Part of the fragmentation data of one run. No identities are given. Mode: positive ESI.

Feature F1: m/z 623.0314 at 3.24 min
> 40 %:
393.9707, 477.9902, 540.0068
10–40 %:
125.9917, 269.9366, 287.9483, 289.9437, 290.9279, 311.9477, 331.9541, 333.9510, 351.9602, 353.9566, 413.9774, 455.9886, 475.9941, 558.0177
≤ 10 %:
186.9629, 206.9697, 227.9262, 229.9224, 248.9809, 267.9416, 309.9514, 373.9649, 496.0003

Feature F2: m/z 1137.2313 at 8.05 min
> 40 %:
86.0963
10–40 %:
185.1647
≤ 10 %:
70.0643

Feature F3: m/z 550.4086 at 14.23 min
> 40 %:
236.1491, 550.4084
10–40 %:
184.0733
≤ 10 %:
86.0957, 104.1072

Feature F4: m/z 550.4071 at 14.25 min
> 40 %:
236.1496, 550.4077
10–40 %:
104.1067, 184.0735
≤ 10 %:
86.0959

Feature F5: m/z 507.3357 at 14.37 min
> 40 %:
104.1067
10–40 %:
86.0960, 124.9994, 184.0730

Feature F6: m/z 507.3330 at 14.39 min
> 40 %:
104.1068
10–40 %:
124.9996, 184.0732

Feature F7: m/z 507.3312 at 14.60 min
> 40 %:
104.1067
10–40 %:
86.0962, 124.9995, 184.0730

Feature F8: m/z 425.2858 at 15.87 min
> 40 %:
85.0282, 425.2860
≤ 10 %:
105.0694, 109.1010, 157.1002

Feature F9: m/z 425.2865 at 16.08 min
> 40 %:
85.0284, 425.2866
≤ 10 %:
95.0853, 157.1013

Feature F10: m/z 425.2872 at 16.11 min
> 40 %:
85.0283, 425.2858
≤ 10 %:
81.0701, 109.1017

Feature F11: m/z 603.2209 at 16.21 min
> 40 %:
603.2219
10–40 %:
498.2038, 527.2067
≤ 10 %:
104.1070

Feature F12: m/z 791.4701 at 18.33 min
> 40 %:
184.0731
10–40 %:
791.4681
≤ 10 %:
86.0965, 185.0767, 788.6152

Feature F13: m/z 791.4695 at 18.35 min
> 40 %:
184.0732
10–40 %:
791.4681
≤ 10 %:
86.0966, 185.0765

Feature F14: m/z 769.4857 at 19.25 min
> 40 %:
184.0736
10–40 %:
769.4846
≤ 10 %:
86.0966, 104.1075

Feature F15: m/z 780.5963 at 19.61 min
> 40 %:
184.0733
10–40 %:
762.5843, 780.5951
≤ 10 %:
104.1070, 236.1500

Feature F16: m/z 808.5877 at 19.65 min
> 40 %:
184.0732
10–40 %:
196.0726, 808.5825
≤ 10 %:
104.1064, 790.5715

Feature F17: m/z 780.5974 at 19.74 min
> 40 %:
184.0735
10–40 %:
762.5873, 780.5941
≤ 10 %:
104.1074, 524.3578

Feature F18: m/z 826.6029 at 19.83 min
> 40 %:
184.0735
10–40 %:
104.1072, 824.6491, 826.6015
≤ 10 %:
132.1023

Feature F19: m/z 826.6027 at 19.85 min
> 40 %:
184.0731
10–40 %:
104.1070, 824.6473, 826.5997
≤ 10 %:
132.1023

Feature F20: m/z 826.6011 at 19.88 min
> 40 %:
184.0735
10–40 %:
104.1071, 824.6478, 826.6008
≤ 10 %:
132.1020

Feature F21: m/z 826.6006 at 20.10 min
> 40 %:
184.0738
10–40 %:
104.1075, 824.6511, 826.6023
≤ 10 %:
132.1023

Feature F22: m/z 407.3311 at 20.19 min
> 40 %:
407.3318
10–40 %:
109.1017, 214.1355
≤ 10 %:
95.0859, 157.1017, 171.1165, 183.1174, 195.1178, 209.1326, 227.1438, 241.1607, 251.1779

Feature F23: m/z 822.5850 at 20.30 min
> 40 %:
104.1069, 184.0734, 822.5849
10–40 %:
132.1018, 820.5698

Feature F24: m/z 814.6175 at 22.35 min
> 40 %:
814.6163
10–40 %:
104.1067, 184.0730
≤ 10 %:
236.1504, 811.6273

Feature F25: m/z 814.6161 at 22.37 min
> 40 %:
814.6174
10–40 %:
104.1068, 184.0737
≤ 10 %:
236.1486, 811.6251

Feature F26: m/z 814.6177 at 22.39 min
> 40 %:
814.6171
10–40 %:
104.1065, 184.0732
≤ 10 %:
811.6307

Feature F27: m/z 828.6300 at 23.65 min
> 40 %:
104.1066, 184.0730, 828.6325
10–40 %:
132.1017
≤ 10 %:
826.5939

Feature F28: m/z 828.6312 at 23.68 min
> 40 %:
104.1068, 184.0733, 828.6322
10–40 %:
132.1015
≤ 10 %:
825.6528

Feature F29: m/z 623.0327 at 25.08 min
> 40 %:
393.9709, 540.0068
10–40 %:
125.9918, 186.9643, 269.9373, 289.9431, 311.9488, 331.9535, 351.9622, 455.9883
≤ 10 %:
373.9641

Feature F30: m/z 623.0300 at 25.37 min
> 40 %:
393.9719, 455.9873, 540.0077
10–40 %:
125.9911, 269.9376, 289.9432, 331.9539, 351.9608, 353.9568, 373.9638, 413.9752
≤ 10 %:
309.9510

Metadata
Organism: Orbicella faveolata
Mass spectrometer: impact II
Preparation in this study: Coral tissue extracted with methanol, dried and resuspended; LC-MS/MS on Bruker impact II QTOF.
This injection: treatment: amoxicillin and epoxy; health: healthy (SCTLD absent); material: coral tissue extract; time: Fall; setting: ECA
Project: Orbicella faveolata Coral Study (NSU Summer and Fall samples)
